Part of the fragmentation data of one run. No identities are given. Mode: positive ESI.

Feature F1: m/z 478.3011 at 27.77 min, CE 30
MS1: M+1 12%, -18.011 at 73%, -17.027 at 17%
intense (> 25 %):
97.064, 59.060, 101.060, 99.044, 81.954

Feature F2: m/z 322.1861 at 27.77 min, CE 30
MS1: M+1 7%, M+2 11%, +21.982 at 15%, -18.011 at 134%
intense (> 25 %):
111.080, 57.034, 292.841, 134.980

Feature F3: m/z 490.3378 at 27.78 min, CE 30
intense (> 25 %):
88.112, 59.060, 123.080, 102.412, 82.164

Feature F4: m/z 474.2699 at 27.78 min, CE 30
intense (> 25 %):
88.112, 123.081, 59.060, 74.096, 55.040

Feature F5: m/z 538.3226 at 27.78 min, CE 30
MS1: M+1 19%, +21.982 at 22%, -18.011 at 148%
intense (> 25 %):
438.189, 122.988, 523.448, 172.815, 522.029, 97.065

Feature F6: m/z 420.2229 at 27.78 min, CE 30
intense (> 25 %):
74.097, 88.112, 151.967, 95.908

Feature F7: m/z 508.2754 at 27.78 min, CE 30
intense (> 25 %):
88.112, 184.364, 115.076

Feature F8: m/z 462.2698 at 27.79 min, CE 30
intense (> 25 %):
88.112, 99.044, 97.065, 102.128, 113.060, 95.086, 101.059, 123.082, 178.945

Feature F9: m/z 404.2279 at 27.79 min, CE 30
intense (> 25 %):
88.112, 85.646, 99.044, 226.610, 76.675, 51.534, 210.726, 76.537, 233.915, 299.620

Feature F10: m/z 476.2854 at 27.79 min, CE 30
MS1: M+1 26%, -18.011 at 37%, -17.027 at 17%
intense (> 25 %):
88.112, 56.735, 210.678, 67.799, 380.729, 97.065, 51.164

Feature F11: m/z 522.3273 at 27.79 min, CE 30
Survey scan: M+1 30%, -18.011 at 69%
intense (> 25 %):
88.112, 192.512, 109.687, 179.441, 310.118, 156.299, 89.184, 70.369, 144.527, 71.182

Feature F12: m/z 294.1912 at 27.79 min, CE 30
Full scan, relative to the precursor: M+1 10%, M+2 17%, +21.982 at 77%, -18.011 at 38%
intense (> 25 %):
111.916, 123.081, 122.736, 91.108, 75.437

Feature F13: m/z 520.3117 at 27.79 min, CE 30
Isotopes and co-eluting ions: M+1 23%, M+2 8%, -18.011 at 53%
intense (> 25 %):
97.065, 59.061, 88.112, 60.541, 62.255, 183.498, 84.817

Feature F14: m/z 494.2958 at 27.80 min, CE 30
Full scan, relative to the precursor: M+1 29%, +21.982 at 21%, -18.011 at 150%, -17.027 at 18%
intense (> 25 %):
97.064, 81.306, 134.065, 128.683, 245.189, 76.230

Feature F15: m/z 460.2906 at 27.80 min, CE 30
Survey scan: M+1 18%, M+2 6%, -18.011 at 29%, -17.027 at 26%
intense (> 25 %):
59.060, 119.086, 88.112, 220.971, 453.220, 296.702

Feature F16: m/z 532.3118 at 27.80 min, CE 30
intense (> 25 %):
88.112, 95.879, 281.786, 59.060, 99.044, 229.757, 501.763

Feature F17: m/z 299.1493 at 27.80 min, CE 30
intense (> 25 %):
119.142, 86.134, 135.251, 61.263, 84.669, 50.538, 67.828, 163.309, 137.595, 88.265

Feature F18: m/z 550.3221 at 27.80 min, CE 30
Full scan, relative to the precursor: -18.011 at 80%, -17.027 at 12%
intense (> 25 %):
66.312, 176.022, 273.474, 103.427

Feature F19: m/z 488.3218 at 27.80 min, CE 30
intense (> 25 %):
88.112, 59.223, 99.558, 59.060, 286.496, 62.804, 162.837

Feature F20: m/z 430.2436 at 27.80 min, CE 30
intense (> 25 %):
88.112, 192.936, 103.135, 58.046

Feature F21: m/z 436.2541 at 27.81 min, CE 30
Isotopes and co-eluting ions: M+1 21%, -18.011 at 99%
intense (> 25 %):
74.097, 113.059, 99.045, 400.312

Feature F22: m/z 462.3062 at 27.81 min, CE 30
intense (> 25 %):
88.112, 102.128, 123.081, 99.044, 81.956, 79.042, 385.739, 56.010, 282.727, 245.128, 320.141, 50.005

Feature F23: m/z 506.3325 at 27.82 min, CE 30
intense (> 25 %):
88.112, 74.097, 123.081, 79.960, 99.044, 68.045

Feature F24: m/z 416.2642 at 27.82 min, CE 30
intense (> 25 %):
88.112, 74.096, 372.694, 181.838

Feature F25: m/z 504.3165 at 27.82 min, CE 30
intense (> 25 %):
88.112, 123.080, 59.061, 142.164, 202.027, 72.875

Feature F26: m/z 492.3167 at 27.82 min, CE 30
intense (> 25 %):
99.044, 123.080, 58.914, 58.075

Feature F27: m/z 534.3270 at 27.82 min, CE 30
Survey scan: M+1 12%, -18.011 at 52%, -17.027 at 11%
intense (> 25 %):
88.112, 68.959, 244.246

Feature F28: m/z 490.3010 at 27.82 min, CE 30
intense (> 25 %):
88.112, 74.096, 99.043, 97.065, 59.060, 123.081

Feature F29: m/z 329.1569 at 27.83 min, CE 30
intense (> 25 %):
329.152, 255.119, 132.895, 106.013

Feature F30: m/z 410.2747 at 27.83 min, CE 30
intense (> 25 %):
68.525, 57.783, 360.721, 187.338

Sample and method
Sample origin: Caenorhabditis elegans
Instrument: Thermo Orbitrap ID-X Tribrid
Method: positive mode lipidomics, C18
Genotype: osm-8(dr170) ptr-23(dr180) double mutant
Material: whole worms (day 1 adults)
Medium: NGM plates with OP50, 51 mM NaCl
Time: day 1 adult
Run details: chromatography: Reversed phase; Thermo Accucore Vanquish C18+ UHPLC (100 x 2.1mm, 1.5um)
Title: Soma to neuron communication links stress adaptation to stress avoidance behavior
